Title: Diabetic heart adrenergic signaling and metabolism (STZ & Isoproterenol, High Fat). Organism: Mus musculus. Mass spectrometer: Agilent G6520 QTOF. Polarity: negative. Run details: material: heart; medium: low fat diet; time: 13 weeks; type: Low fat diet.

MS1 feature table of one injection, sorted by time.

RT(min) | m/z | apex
21.55 | 195.024 | 8.5e2
21.59 | 732.063 | 2.1e3
21.59 | 748.038 | 9.0e2
21.60 | 1058.123 | 1.1e3
21.62 | 178.885 | 9.3e2
21.65 | 234.911 | 2.0e3
21.65 | 386.993 | 1.2e3
21.65 | 442.945 | 1.2e3
21.67 | 577.047 | 2.1e3
21.67 | 385.990 | 1.8e3
21.67 | 484.972 | 1.6e3
21.67 | 96.968 | 1.5e3
21.67 | 1081.066 | 1.2e3
21.67 | 388.989 | 1.0e3
21.67 | 959.955 | 9.4e2
21.67 | 505.981 | 8.7e2
21.68 | 755.022 | 3.2e3
21.68 | 734.029 | 1.6e3
21.68 | 428.978 | 1.1e3
21.68 | 282.247 | 8.2e2
21.70 | 747.308 | 1.6e3
21.70 | 1066.095 | 1.6e3
21.70 | 192.984 | 1.4e3
21.70 | 373.028 | 1.3e3
21.70 | 588.945 | 1.2e3
21.72 | 563.951 | 1.9e3
21.72 | 267.067 | 1.8e3
21.72 | 777.007 | 1.1e3
21.72 | 720.022 | 8.1e2
21.73 | 510.969 | 2.1e3
21.73 | 247.049 | 1.5e3
21.73 | 1087.073 | 1.4e3
21.73 | 1103.045 | 1.0e3
21.73 | 482.958 | 8.3e2
21.75 | 451.005 | 3.9e3
21.75 | 1065.092 | 3.9e3
21.75 | 229.008 | 3.2e3
21.75 | 426.991 | 2.8e3
21.75 | 528.980 | 1.6e3
21.75 | 150.976 | 1.5e3
